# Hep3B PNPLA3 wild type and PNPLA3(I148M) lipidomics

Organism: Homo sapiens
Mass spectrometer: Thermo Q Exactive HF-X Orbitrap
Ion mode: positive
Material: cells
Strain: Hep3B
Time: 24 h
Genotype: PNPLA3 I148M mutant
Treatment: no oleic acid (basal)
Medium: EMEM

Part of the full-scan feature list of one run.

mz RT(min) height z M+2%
1593.4464 21.49 1.6e6 1 68
1386.2040 21.49 1.1e6 - -
680.6357 21.49 7.9e5 - -
218.2113 21.49 7.2e5 - -
800.6899 21.51 2.2e6 1 -
287.2730 21.51 1.6e6 - -
259.2419 21.51 1.5e6 - -
338.3415 21.51 1.3e6 - -
229.1949 21.51 1.2e6 - -
1408.2662 21.51 1.2e6 1 -
996.8943 21.51 1.1e6 - -
256.2631 21.51 1.0e6 - -
703.6552 21.51 9.3e5 - -
273.2574 21.51 8.8e5 - -
228.1958 21.51 6.0e5 - -
219.2106 21.51 5.8e5 - -
313.2885 21.51 5.7e5 - -
988.8365 21.51 5.0e5 - -
765.5939 21.52 2.6e6 1 31
727.6387 21.52 2.5e6 1 -
243.2107 21.52 2.4e6 - -
1477.2546 21.52 2.4e6 1 -
257.2262 21.52 2.3e6 - -
215.1794 21.52 1.8e6 1 -
1476.2459 21.52 1.4e6 - -
979.8068 21.52 1.2e6 1 -
233.2261 21.52 1.1e6 - -
632.6341 21.52 1.0e6 - -
383.3304 21.52 9.8e5 - -
247.2418 21.52 9.6e5 - -
916.9054 21.52 8.6e5 - -
203.1794 21.52 8.0e5 - -
217.1948 21.52 7.7e5 - -
261.2576 21.52 7.4e5 - -
371.4353 21.52 6.2e5 - -
989.8426 21.52 5.9e5 - -
367.2842 21.52 5.6e5 - -
201.1636 21.52 5.4e5 - -
385.3291 21.52 5.3e5 - -
424.3628 21.52 5.0e5 - -
963.8341 21.54 3.9e6 1 26
986.8976 21.54 3.7e6 1 -
1014.9060 21.54 1.9e6 1 -
1685.5092 21.54 1.6e6 1 89
942.2654 21.54 8.7e5 - -
925.5794 21.54 8.4e5 - -
1407.2651 21.54 8.3e5 - -
350.3263 21.54 5.3e5 - -
1659.4942 21.55 5.3e6 1 72
659.5966 21.55 4.0e6 1 -
1498.3147 21.55 1.9e6 1 -
941.2485 21.55 1.2e6 - -
669.6244 21.55 1.1e6 - -
438.3788 21.55 1.1e6 - -
639.5818 21.55 9.7e5 - -
549.4868 21.55 8.2e5 - -
953.7929 21.57 5.4e6 1 27
1847.6954 21.57 4.0e6 1 94
974.9112 21.57 3.1e6 1 -
702.6504 21.57 2.1e6 - -
631.5656 21.57 1.9e6 1 -
666.6005 21.57 1.7e6 - -
1355.2357 21.57 1.7e6 1 61
1633.4797 21.57 1.4e6 1 -
1873.7090 21.57 1.3e6 1 70
352.2456 21.57 8.8e5 - -
233.2116 21.57 8.6e5 - -
877.8057 21.57 7.1e5 - -
714.6585 21.57 5.5e5 - -
967.8797 21.58 1.8e6 - -
924.5845 21.58 9.7e5 - -
688.6345 21.58 7.7e5 - -
233.4625 21.58 6.3e5 - -
523.4720 21.58 5.8e5 - -
743.6778 21.60 1.1e6 - -
234.0970 21.60 1.0e6 - -
681.5953 21.60 5.9e5 - -
700.6068 21.61 1.6e6 - -
603.5351 21.61 1.4e6 - -
1827.6376 21.61 1.3e6 1 -
512.4157 21.61 1.1e6 - -
496.4206 21.61 9.2e5 - -
1079.9471 21.61 8.9e5 - -
991.9023 21.61 6.3e5 - -
716.6303 21.61 5.4e5 - -
948.8939 21.62 5.0e6 1 20
898.9127 21.62 2.9e6 - -
1800.6215 21.62 2.1e6 1 -
915.9045 21.62 1.9e6 - -
226.7076 21.62 1.2e6 - -
760.5825 21.62 1.2e6 - -
661.6102 21.62 1.2e6 - -
226.7145 21.62 1.0e6 - -
732.5496 21.62 9.5e5 - -
504.0408 21.62 7.1e5 - -
703.6256 21.64 6.2e6 - -
577.5187 21.64 5.4e6 1 -
914.8896 21.64 2.2e6 - -
899.9025 21.64 1.8e6 - -
628.4993 21.64 8.9e5 - -
637.6233 21.64 8.9e5 - -
512.3003 21.64 8.5e5 - -
226.9648 21.64 7.6e5 - -
701.5827 21.64 7.5e5 - -
1001.9094 21.64 7.4e5 - -
672.5255 21.64 7.3e5 - -
400.3207 21.64 5.2e5 - -
747.6609 21.65 1.1e6 - -
659.5133 21.65 7.0e5 - -
727.6714 21.65 5.2e5 - -
901.7625 21.67 6.4e6 1 23
551.5032 21.67 5.2e6 1 -
922.8762 21.67 4.6e6 1 -
1010.9104 21.67 4.0e6 1 24
873.2359 21.67 2.8e6 - -
888.5293 21.67 2.7e6 - -
889.5448 21.67 1.7e6 - -
246.2426 21.67 5.2e5 - -
1564.4929 21.68 1.9e6 1 -
1300.2622 21.70 3.9e6 1 37
1338.2704 21.70 3.3e6 1 46
759.6725 21.70 2.4e6 - -
383.3670 21.70 2.4e6 - -
1958.9108 21.70 2.2e6 - -
680.6337 21.70 2.1e6 - -
1531.4311 21.70 1.4e6 1 -
1316.2955 21.71 5.7e6 1 39
972.8948 21.71 5.7e6 - -
758.6813 21.71 2.6e6 - -
680.4800 21.71 1.7e6 - -
658.6510 21.71 1.4e6 - -
665.4599 21.71 8.2e5 - -
674.6712 21.73 5.2e6 - -
1982.9219 21.73 3.7e6 - -
219.2106 21.73 3.6e6 1 -
220.5433 21.73 1.2e6 - -
1950.8629 21.73 1.2e6 - -
229.1950 21.74 6.3e6 1 -
273.2574 21.74 6.1e6 1 -
247.2418 21.74 5.4e6 1 -
371.4342 21.74 5.0e6 - -
367.2854 21.74 4.7e6 - -
233.2263 21.74 4.7e6 1 -
201.1637 21.74 4.5e6 1 -
203.1794 21.74 4.4e6 1 -
313.2886 21.74 3.3e6 1 -
245.2262 21.74 2.9e6 - -
261.2575 21.74 2.9e6 1 -
255.2104 21.74 2.1e6 - -
214.3722 21.74 2.0e6 - -
1331.2293 21.74 2.0e6 1 -
219.7604 21.74 1.9e6 - -
1352.2932 21.74 1.8e6 1 62
235.2418 21.74 1.8e6 - -
285.2573 21.74 1.7e6 - -
368.2801 21.74 1.5e6 - -
207.2106 21.74 1.4e6 - -
386.3778 21.74 1.4e6 - -
372.4466 21.74 1.4e6 - -
219.6491 21.74 1.3e6 - -
219.8721 21.74 1.1e6 - -
231.2104 21.74 1.1e6 - -
370.2228 21.74 8.1e5 - -
973.8980 21.76 5.0e6 - -
217.1950 21.76 4.3e6 - -
651.6070 21.76 2.3e6 - -
205.1949 21.76 1.9e6 - -
327.3043 21.76 1.5e6 - -
221.2262 21.76 1.4e6 - -
600.4677 21.76 1.3e6 - -
241.1949 21.76 1.3e6 - -
271.2419 21.76 1.1e6 - -
302.7913 21.76 1.0e6 - -
1305.3410 21.76 9.4e5 - -
249.2576 21.76 9.0e5 - -
329.8028 21.76 6.2e5 - -
1302.2047 21.77 7.0e6 1 49
746.6570 21.77 3.9e6 - -
299.2731 21.77 1.6e6 - -
218.9777 21.77 1.6e6 - -
219.0893 21.77 1.3e6 - -
726.6906 21.77 1.1e6 - -
218.8665 21.77 9.5e5 - -
1324.1814 21.79 3.0e6 1 -
673.5888 21.79 2.7e6 1 -
1027.9117 21.79 1.2e6 1 -
689.5637 21.79 8.4e5 - -
688.5205 21.79 6.7e5 - -
1034.9106 21.80 1.9e6 1 -
760.6732 21.80 1.3e6 - -
1333.2452 21.80 1.3e6 1 -
998.9101 21.80 1.2e6 1 -
381.3516 21.80 1.0e6 - -
1006.8607 21.80 7.1e5 - -
1943.8190 21.82 6.7e6 1 -
663.4533 21.82 4.3e6 1 -
1951.8706 21.82 2.6e6 1 -
1062.9413 21.82 1.8e6 1 -
723.5108 21.82 1.3e6 - -
925.8188 21.82 1.2e6 - -
